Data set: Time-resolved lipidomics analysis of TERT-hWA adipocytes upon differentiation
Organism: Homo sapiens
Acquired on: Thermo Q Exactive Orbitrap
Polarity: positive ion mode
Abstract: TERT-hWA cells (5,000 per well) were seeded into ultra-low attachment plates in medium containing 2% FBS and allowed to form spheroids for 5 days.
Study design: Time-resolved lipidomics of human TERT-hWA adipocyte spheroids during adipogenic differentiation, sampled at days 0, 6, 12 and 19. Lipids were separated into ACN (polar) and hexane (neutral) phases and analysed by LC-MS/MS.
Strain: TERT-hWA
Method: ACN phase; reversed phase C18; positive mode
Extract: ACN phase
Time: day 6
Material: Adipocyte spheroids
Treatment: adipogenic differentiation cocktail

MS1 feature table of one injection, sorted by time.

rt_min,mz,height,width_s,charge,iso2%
4.39,335.2557,2.9e4,32,-,-
4.43,427.3900,1.3e5,11,-,-
4.43,330.3005,5.0e4,192,-,-
4.43,280.0971,2.7e4,40,-,-
4.43,294.1917,2.5e4,62,-,-
4.48,441.3004,8.8e4,16,-,-
4.48,404.8205,2.3e4,30,-,-
4.52,391.3416,8.4e4,13,-,-
4.52,332.8402,2.3e4,16,-,-
4.57,282.2794,3.6e4,21,-,-
4.57,332.2435,2.4e4,29,-,-
4.57,554.7856,2.4e4,32,-,-
4.57,374.2539,2.1e4,16,-,-
4.61,425.3056,8.9e4,24,-,-
4.61,442.8275,3.4e4,232,-,-
4.61,606.7877,2.8e4,27,-,-
4.66,964.7150,8.4e4,11,-,-
4.66,486.3586,3.9e4,32,-,-
4.66,470.8126,3.3e4,91,-,-
4.66,328.2484,2.8e4,75,-,-
4.66,818.7822,2.4e4,32,-,-
4.70,347.3159,1.2e5,13,-,-
4.70,920.6892,1.1e5,11,-,-
4.74,353.2666,3.3e4,16,-,-
4.74,271.2270,2.8e4,24,-,-
4.79,876.6628,1.3e5,8,-,-
4.79,386.3264,1.2e5,11,-,-
4.79,385.2353,8.0e4,126,-,-
4.79,499.9051,3.4e4,19,-,-
4.79,681.4950,2.9e4,13,-,-
4.83,429.4057,1.5e5,101,-,-
4.83,563.0695,1.2e5,11,3,-
4.83,577.7447,1.1e5,11,-,-
4.83,325.2714,7.3e4,37,-,-
4.83,252.1811,3.1e4,219,-,-
4.88,331.2026,3.3e4,16,-,-
4.88,422.3042,3.3e4,29,-,-
4.88,295.9567,3.0e4,16,-,-
4.88,514.8761,2.9e4,21,-,-
4.88,294.1914,2.7e4,26,-,-
4.88,314.3055,2.6e4,53,-,-
4.88,375.8445,2.5e4,19,-,-
4.92,548.3944,1.1e5,11,-,-
4.92,814.0755,9.6e4,11,-,-
4.92,488.3742,4.3e4,50,-,-
4.92,272.9448,2.9e4,53,-,-
4.92,566.8152,2.9e4,69,-,-
4.92,482.8562,2.8e4,24,-,-
4.97,450.3792,3.8e4,67,-,-
4.97,265.1799,3.3e4,37,-,-
4.97,620.7760,3.1e4,189,-,-
4.97,326.2538,2.5e4,24,-,-
5.01,519.0434,1.5e5,11,3,-
5.01,363.2532,1.3e5,131,1,-
5.01,385.3511,5.2e4,69,-,-
5.01,430.4091,4.4e4,56,-,-
5.10,263.0818,6.5e4,1029,-,-
5.10,552.7887,4.4e4,384,-,-
5.10,330.2280,3.2e4,18,-,-
5.10,253.2163,2.8e4,27,-,-
5.10,319.2845,2.8e4,40,-,-
5.14,384.3476,1.6e5,109,-,-
5.14,340.3940,1.1e5,27,-,-
5.14,927.5025,6.3e4,45,-,-
5.14,955.4977,3.8e4,29,-,-
5.14,267.1206,3.1e4,128,-,-
5.14,378.2125,3.0e4,32,-,-
5.19,356.2796,1.1e5,109,-,-
5.19,399.2662,4.0e4,43,-,-
5.19,911.5284,3.9e4,19,-,-
5.19,340.2119,2.7e4,16,-,-
5.23,362.3631,8.5e4,107,-,-
5.23,377.2691,7.2e4,53,-,-
5.23,416.8129,6.3e4,438,-,-
5.23,906.5736,4.4e4,29,-,-
5.23,375.0667,3.7e4,278,-,-
5.28,317.3053,1.2e5,88,-,-
5.28,466.3297,7.3e4,11,-,-
5.28,444.3233,5.4e4,67,-,-
5.28,379.2822,5.0e4,72,-,-
5.28,414.8686,2.7e4,19,-,-
5.28,481.2541,2.6e4,14,-,-
5.32,399.2512,5.4e4,115,-,-
5.32,339.2877,4.7e4,69,-,-
5.32,334.2952,2.8e4,29,-,-
5.32,560.8720,2.8e4,19,-,-
5.37,436.3671,6.2e4,88,-,-
5.37,374.3269,5.7e4,85,-,-
5.37,406.3521,5.4e4,96,-,-
5.37,536.1662,4.9e4,174,-,-
5.37,479.3858,4.3e4,48,-,-
5.37,317.8857,4.3e4,166,-,-
5.37,293.1962,3.5e4,174,-,-
5.37,906.8260,3.3e4,19,-,-
5.37,421.8888,3.1e4,14,-,-
5.41,413.2896,5.0e4,80,-,-
5.41,462.1470,3.9e4,163,-,-
5.41,392.3146,3.0e4,21,-,-
5.46,392.2664,4.3e4,48,-,-
5.46,357.3003,3.8e4,43,-,-
